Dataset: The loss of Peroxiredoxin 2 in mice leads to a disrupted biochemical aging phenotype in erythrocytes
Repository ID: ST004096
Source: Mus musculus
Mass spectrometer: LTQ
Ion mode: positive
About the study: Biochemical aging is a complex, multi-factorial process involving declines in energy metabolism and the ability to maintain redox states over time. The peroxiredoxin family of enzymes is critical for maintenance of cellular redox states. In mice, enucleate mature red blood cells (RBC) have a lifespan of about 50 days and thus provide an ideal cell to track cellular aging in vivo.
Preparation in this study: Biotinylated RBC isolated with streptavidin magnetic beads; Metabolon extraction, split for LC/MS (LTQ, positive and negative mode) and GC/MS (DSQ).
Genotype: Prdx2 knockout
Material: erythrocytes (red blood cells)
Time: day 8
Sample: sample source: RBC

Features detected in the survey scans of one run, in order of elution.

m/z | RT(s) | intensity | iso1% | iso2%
665.8 | 309 | 1.5e4 | - | -
752.7 | 309 | 1.3e4 | - | -
757.2 | 309 | 1.3e4 | - | -
497.4 | 309 | 1.1e4 | - | -
364.2 | 309 | 6.1e4 | - | -
409.3 | 309 | 5.4e4 | - | -
786.6 | 309 | 4.1e4 | - | -
320.3 | 309 | 4.0e4 | - | -
314.2 | 309 | 3.6e4 | - | -
718.4 | 309 | 3.5e4 | - | -
784.3 | 309 | 2.6e4 | - | -
824.2 | 309 | 2.3e4 | - | -
380.4 | 309 | 2.3e4 | - | -
485.3 | 309 | 2.2e4 | - | -
509.4 | 309 | 1.9e4 | - | -
688.9 | 309 | 1.9e4 | - | -
800.6 | 309 | 1.9e4 | - | -
708.5 | 309 | 1.8e4 | - | -
553.4 | 309 | 1.8e4 | - | -
540.2 | 309 | 1.6e4 | - | -
635.4 | 309 | 1.5e4 | - | -
471.4 | 309 | 1.4e4 | - | -
593.5 | 309 | 1.3e4 | - | -
909.8 | 309 | 1.2e4 | - | -
452.2 | 309 | 1.1e4 | - | -
882.3 | 309 | 1.1e4 | - | -
695.5 | 310 | 7.3e4 | - | -
537.3 | 310 | 6.8e4 | - | -
538.2 | 310 | 6.7e4 | - | -
252.2 | 310 | 6.5e4 | - | -
676.2 | 310 | 5.6e4 | - | -
259.3 | 310 | 4.6e4 | - | -
668.8 | 310 | 4.3e4 | - | -
694.7 | 310 | 4.2e4 | - | -
331.0 | 310 | 4.0e4 | - | -
678.0 | 310 | 4.0e4 | - | -
720.4 | 310 | 3.2e4 | - | -
806.4 | 310 | 3.0e4 | - | -
639.0 | 310 | 2.9e4 | 53 | -
461.5 | 310 | 2.6e4 | - | -
693.4 | 310 | 2.5e4 | - | -
465.1 | 310 | 1.7e4 | - | -
513.0 | 310 | 1.7e4 | - | -
523.0 | 310 | 1.6e4 | - | -
276.2 | 310 | 8.6e4 | - | -
434.6 | 310 | 8.2e4 | - | -
794.3 | 310 | 7.6e4 | 51 | 30
319.4 | 310 | 7.0e4 | - | -
292.2 | 310 | 6.6e4 | - | -
786.1 | 310 | 6.3e4 | - | -
329.2 | 310 | 6.3e4 | - | -
541.6 | 310 | 6.0e4 | - | -
510.1 | 310 | 5.2e4 | - | -
341.3 | 310 | 3.1e4 | - | -
616.4 | 310 | 3.0e4 | 50 | -
408.4 | 310 | 2.9e4 | - | -
621.4 | 310 | 2.9e4 | - | -
702.8 | 310 | 2.2e4 | - | -
657.2 | 310 | 2.1e4 | - | -
644.6 | 310 | 2.0e4 | - | -
577.9 | 310 | 1.8e4 | - | -
675.1 | 310 | 1.8e4 | - | -
567.3 | 310 | 1.3e4 | - | -
649.6 | 310 | 1.3e4 | - | -
410.3 | 310 | 7.6e4 | - | -
700.3 | 310 | 6.2e4 | - | -
754.4 | 310 | 5.0e4 | 72 | -
351.4 | 310 | 4.3e4 | - | -
403.4 | 310 | 4.0e4 | - | -
473.3 | 310 | 3.9e4 | - | -
860.1 | 310 | 2.6e4 | - | -
744.4 | 310 | 2.5e4 | - | -
626.0 | 310 | 1.8e4 | - | -
398.2 | 311 | 8.3e4 | - | -
175.1 | 311 | 7.1e4 | - | -
472.3 | 311 | 6.4e4 | - | -
317.2 | 311 | 5.2e4 | - | -
350.5 | 311 | 2.9e4 | - | -
404.6 | 311 | 2.4e4 | - | -
742.4 | 311 | 2.0e4 | - | -
799.7 | 311 | 1.9e4 | - | -
368.3 | 311 | 7.6e4 | - | -
477.4 | 311 | 6.2e4 | - | -
387.9 | 311 | 1.8e4 | - | -
560.4 | 311 | 1.5e4 | - | -
777.5 | 312 | 8.6e4 | - | -
813.4 | 312 | 8.2e4 | - | -
739.5 | 312 | 7.8e4 | - | -
466.1 | 312 | 3.9e4 | - | -
904.8 | 312 | 2.9e4 | - | -
904.0 | 312 | 2.8e4 | - | -
721.3 | 312 | 2.8e4 | - | -
443.3 | 312 | 2.4e4 | - | -
316.6 | 312 | 1.9e4 | - | -
819.5 | 312 | 9.7e3 | - | -
456.2 | 312 | 7.6e4 | - | -
768.5 | 312 | 7.5e4 | 50 | -
213.2 | 312 | 7.3e4 | - | -
836.5 | 312 | 6.6e4 | - | -
321.3 | 312 | 6.3e4 | - | -
464.0 | 312 | 6.3e4 | - | -
340.0 | 312 | 5.6e4 | - | -
780.5 | 312 | 5.1e4 | - | -
209.2 | 312 | 4.5e4 | - | -
663.5 | 312 | 4.5e4 | - | -
437.3 | 312 | 4.4e4 | - | -
374.0 | 312 | 3.9e4 | - | -
369.3 | 312 | 3.4e4 | - | -
672.2 | 312 | 3.4e4 | - | -
736.9 | 312 | 3.1e4 | - | -
405.5 | 312 | 2.5e4 | - | -
758.8 | 312 | 2.3e4 | - | -
820.7 | 312 | 2.3e4 | - | -
798.8 | 312 | 2.3e4 | - | -
809.3 | 312 | 2.2e4 | - | -
226.3 | 312 | 1.8e4 | - | -
623.4 | 312 | 1.1e4 | - | -
826.6 | 312 | 5.5e4 | - | -
643.9 | 312 | 5.5e4 | - | -
841.7 | 312 | 5.5e4 | - | -
667.4 | 312 | 5.3e4 | - | -
715.5 | 312 | 2.7e4 | - | -
630.1 | 312 | 2.6e4 | - | -
642.1 | 312 | 1.6e4 | - | -
790.4 | 313 | 6.3e4 | - | -
835.5 | 313 | 5.9e4 | - | -
810.7 | 313 | 4.9e4 | - | -
489.4 | 313 | 3.8e4 | - | -
471.4 | 313 | 2.8e4 | - | -
465.4 | 313 | 2.7e4 | - | -
808.4 | 313 | 2.1e4 | - | -
772.0 | 313 | 2.0e4 | - | -
488.4 | 313 | 1.6e4 | - | -
492.3 | 313 | 1.6e4 | - | -
708.2 | 313 | 1.4e4 | - | -
558.1 | 313 | 1.1e4 | - | -
320.1 | 313 | 7.4e4 | - | -
235.3 | 313 | 6.6e4 | - | -
281.3 | 313 | 4.7e4 | - | -
195.2 | 313 | 4.6e4 | - | -
822.2 | 313 | 3.8e4 | - | -
237.2 | 313 | 2.7e4 | - | -
252.2 | 313 | 2.5e4 | - | -
751.7 | 313 | 2.4e4 | - | -
874.9 | 313 | 1.8e4 | - | -
878.6 | 313 | 1.3e4 | - | -
366.4 | 314 | 8.1e4 | - | -
276.2 | 314 | 6.2e4 | - | -
245.2 | 314 | 5.8e4 | - | -
427.2 | 314 | 5.1e4 | - | -
436.2 | 314 | 3.6e4 | - | -
262.1 | 314 | 2.5e4 | - | -
549.4 | 314 | 2.0e4 | - | -
572.3 | 314 | 1.7e4 | - | -
116.2 | 314 | 1.6e4 | - | -
219.1 | 314 | 1.6e4 | - | -
723.7 | 314 | 1.4e4 | - | -
563.4 | 314 | 1.3e4 | - | -
660.4 | 314 | 6.3e4 | 44 | -
422.1 | 314 | 2.5e4 | - | -
221.2 | 314 | 2.3e4 | - | -
801.7 | 314 | 2.1e4 | - | -
496.6 | 314 | 2.0e4 | - | -
352.5 | 314 | 2.0e4 | - | -
457.4 | 314 | 2.0e4 | - | -
689.8 | 314 | 1.9e4 | - | -
561.2 | 314 | 1.8e4 | - | -
115.2 | 314 | 1.8e4 | - | -
603.6 | 314 | 1.7e4 | - | -
494.4 | 314 | 1.3e4 | - | -
568.2 | 314 | 1.1e4 | - | -
358.0 | 314 | 8.2e4 | - | -
259.2 | 314 | 5.7e4 | - | -
211.2 | 314 | 4.2e4 | - | -
242.3 | 314 | 4.2e4 | - | -
804.3 | 314 | 3.8e4 | - | -
249.3 | 314 | 3.3e4 | - | -
225.3 | 314 | 3.2e4 | - | -
690.5 | 314 | 2.8e4 | - | -
222.2 | 314 | 2.8e4 | - | -
240.2 | 314 | 2.7e4 | - | -
714.5 | 314 | 2.5e4 | - | -
511.2 | 314 | 2.3e4 | - | -
683.3 | 314 | 2.1e4 | - | -
548.3 | 314 | 2.0e4 | - | -
703.7 | 314 | 1.9e4 | - | -
730.7 | 314 | 1.7e4 | - | -
134.2 | 314 | 1.7e4 | - | -
677.6 | 314 | 1.7e4 | - | -
536.8 | 314 | 1.6e4 | - | -
587.3 | 314 | 1.3e4 | - | -
141.2 | 314 | 9.8e3 | - | -
363.2 | 315 | 6.5e4 | - | -
408.3 | 315 | 6.1e4 | - | -
546.3 | 315 | 5.2e4 | - | -
265.2 | 315 | 4.5e4 | - | -
241.2 | 315 | 3.4e4 | - | -
263.2 | 315 | 3.1e4 | - | -
232.2 | 315 | 2.7e4 | - | -
502.2 | 315 | 2.5e4 | - | -
